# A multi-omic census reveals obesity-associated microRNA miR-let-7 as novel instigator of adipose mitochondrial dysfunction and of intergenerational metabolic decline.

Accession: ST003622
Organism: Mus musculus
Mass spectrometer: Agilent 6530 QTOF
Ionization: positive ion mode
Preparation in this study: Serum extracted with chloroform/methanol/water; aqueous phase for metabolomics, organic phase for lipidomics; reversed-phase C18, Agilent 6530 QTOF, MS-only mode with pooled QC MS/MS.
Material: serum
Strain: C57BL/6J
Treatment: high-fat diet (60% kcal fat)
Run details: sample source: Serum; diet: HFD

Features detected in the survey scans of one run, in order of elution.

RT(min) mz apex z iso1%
8.87 121.140 1.9e3 - -
8.87 422.324 1.6e3 - -
8.87 722.506 1.1e3 1 49
8.87 452.395 9.0e2 - -
8.87 403.235 8.7e2 - -
8.87 838.839 8.6e2 - -
8.87 408.367 8.1e2 - -
8.88 217.103 1.3e3 - -
8.88 685.438 8.3e2 - -
8.88 131.161 7.0e2 - -
8.89 349.239 7.5e2 - -
8.89 485.197 1.2e3 - -
8.89 810.562 6.9e2 - -
8.90 716.552 8.4e2 - -
8.90 274.270 8.0e2 - -
8.90 229.271 7.6e2 - -
8.91 405.300 1.6e3 - -
8.91 425.216 1.5e3 - -
8.91 672.524 1.1e3 1 55
8.91 114.069 9.7e2 - -
8.91 873.620 6.7e2 1 51
8.92 458.284 1.3e3 - -
8.92 147.982 1.1e3 - -
8.92 352.340 9.7e2 - -
8.92 257.304 8.7e2 - -
8.92 441.191 6.8e2 - -
8.92 298.345 8.1e2 - -
8.92 426.316 7.6e2 - -
8.93 458.277 1.3e3 - -
8.93 100.183 7.8e2 - -
8.93 239.150 7.5e2 - -
8.93 974.815 6.8e2 - -
8.94 628.502 1.6e3 - -
8.94 664.455 9.8e2 - -
8.94 158.152 8.3e2 - -
8.94 215.125 6.7e2 - -
8.95 158.964 1.9e3 - -
8.95 304.300 7.8e2 - -
8.95 456.311 7.7e2 - -
8.95 629.495 7.3e2 - -
8.95 923.017 1.2e3 - -
8.95 368.426 7.6e2 - -
8.96 663.453 1.7e3 - -
8.96 722.500 1.0e3 - -
8.96 584.473 1.7e3 - -
8.96 498.902 1.5e3 - -
8.96 422.327 1.5e3 - -
8.97 294.940 1.2e3 - -
8.97 145.113 1.0e3 - -
8.97 999.708 8.1e2 - -
8.97 352.336 7.9e2 - -
8.97 485.190 1.6e3 - -
8.97 566.889 1.5e3 - -
8.97 998.705 7.0e2 - -
8.98 457.281 4.1e3 - -
8.98 480.235 1.8e3 - -
8.98 217.106 1.7e3 - -
8.98 362.927 1.6e3 - -
8.98 294.178 1.1e3 - -
8.98 770.852 9.7e2 - -
8.98 999.690 7.7e2 - -
8.98 861.611 7.5e2 - -
8.98 487.175 6.9e2 - -
8.98 332.330 6.9e2 - -
8.98 100.187 6.9e2 - -
8.98 1014.687 6.7e2 - -
8.98 455.307 2.0e3 1 28
8.98 435.337 1.1e3 - -
8.98 383.208 7.4e2 - -
8.99 540.447 1.8e3 1 43
8.99 327.191 8.4e2 - -
8.99 448.347 8.0e2 - -
8.99 158.154 7.9e2 - -
8.99 271.153 7.6e2 - -
8.99 406.307 7.2e2 - -
8.99 352.340 6.9e2 - -
9.01 145.079 2.0e3 - -
9.01 122.093 1.5e3 - -
9.01 276.170 1.1e3 - -
9.01 90.935 7.9e2 - -
9.01 413.321 2.0e3 - -
9.01 408.368 2.0e3 - -
9.01 369.294 1.8e3 - -
9.02 452.394 2.2e3 1 28
9.02 496.420 2.1e3 - -
9.02 501.378 1.1e3 - -
9.02 121.172 1.1e3 - -
9.02 385.281 7.9e2 - -
9.02 502.373 6.8e2 - -
9.02 364.341 1.4e3 - -
9.02 998.685 9.3e2 - -
9.02 239.150 8.0e2 - -
9.02 992.743 6.8e2 - -
9.03 899.443 1.1e3 - -
9.03 135.004 7.6e2 - -
9.03 159.025 7.1e2 - -
9.03 459.278 6.9e2 - -
9.03 103.131 1.1e3 - -
9.03 145.112 1.1e3 - -
9.03 261.133 8.5e2 - -
9.03 1011.672 6.9e2 - -
9.05 457.274 4.1e3 - -
9.05 114.068 1.3e3 - -
9.05 182.191 1.1e3 - -
9.05 147.073 1.0e3 - -
9.05 1014.674 6.8e2 - -
9.05 997.693 1.3e3 - -
9.05 242.926 9.1e2 - -
9.05 425.358 7.7e2 - -
9.06 485.187 1.2e3 - -
9.06 861.607 7.7e2 - -
9.07 276.168 8.7e2 - -
9.08 417.301 1.7e3 1 30
9.08 448.350 7.5e2 - -
9.08 663.454 1.6e3 - -
9.09 184.986 8.6e2 - -
9.09 983.715 8.0e2 - -
9.09 383.203 7.0e2 - -
9.10 406.204 1.6e3 - -
9.10 274.278 8.9e2 - -
9.10 418.303 6.9e2 - -
9.11 257.302 1.0e3 - -
9.11 228.269 3.6e3 - -
9.11 251.049 1.2e3 - -
9.11 178.120 8.1e2 - -
9.12 298.346 8.0e2 - -
9.12 485.193 1.2e3 - -
9.12 145.117 1.0e3 - -
9.13 664.464 8.4e2 - -
9.13 456.312 7.9e2 - -
9.13 294.941 9.2e2 - -
9.13 229.272 7.5e2 - -
9.14 391.283 1.4e3 - -
9.14 327.197 1.1e3 - -
9.14 273.167 9.1e2 - -
9.15 100.157 1.4e3 - -
9.15 251.047 1.1e3 - -
9.15 121.170 9.6e2 - -
9.16 261.133 1.3e3 - -
9.16 145.079 1.9e3 - -
9.16 121.140 1.8e3 - -
9.16 294.180 8.7e2 - -
9.16 678.474 7.8e2 - -
9.16 332.330 7.7e2 - -
9.17 685.435 9.9e2 - -
9.17 352.340 8.6e2 - -
9.17 274.273 7.4e2 - -
9.17 340.359 2.1e3 - -
9.17 342.372 1.7e3 - -
9.17 391.288 1.5e3 1 36
9.18 227.125 1.6e3 - -
9.18 455.308 1.8e3 - -
9.18 998.701 8.7e2 - -
9.18 901.428 7.7e2 - -
9.18 810.558 7.2e2 - -
9.19 327.195 9.4e2 - -
9.19 838.838 7.0e2 - -
9.21 899.435 1.1e3 1 62
9.21 257.305 7.9e2 - -
9.21 136.057 6.7e2 - -
9.21 276.171 8.8e2 - -
9.21 999.689 7.2e2 - -
9.22 147.984 1.2e3 - -
9.22 766.530 9.1e2 - -
9.22 178.121 7.5e2 - -
9.22 100.156 1.3e3 - -
9.22 391.283 1.1e3 - -
9.22 195.122 8.4e2 - -
9.23 274.272 7.0e2 - -
9.23 405.296 1.1e3 - -
9.24 430.915 2.1e3 - -
9.24 722.496 7.4e2 - -
9.24 122.094 1.5e3 - -
9.24 121.172 9.2e2 - -
9.25 362.926 1.6e3 - -
9.25 352.339 1.0e3 - -
9.25 426.316 7.7e2 - -
9.26 64.082 9.9e2 - -
9.26 147.077 9.1e2 - -
9.27 455.312 1.9e3 - -
9.27 145.079 1.9e3 - -
9.27 147.985 1.2e3 - -
9.27 501.166 1.1e3 - -
9.27 664.457 7.8e2 - -
9.27 959.955 7.6e2 - -
9.28 458.274 1.5e3 - -
9.28 149.124 7.7e2 - -
9.28 702.864 9.2e2 - -
9.28 273.166 7.6e2 - -
9.28 944.983 6.8e2 - -
9.29 861.614 7.4e2 - -
9.29 941.707 7.0e2 1 68
9.29 998.689 8.1e2 - -
9.29 906.824 6.8e2 - -
9.30 459.274 8.5e2 - -
9.30 501.168 9.2e2 1 47
9.30 229.273 7.8e2 - -
9.31 121.140 1.7e3 - -
9.31 257.302 8.8e2 - -
9.31 999.695 7.6e2 - -
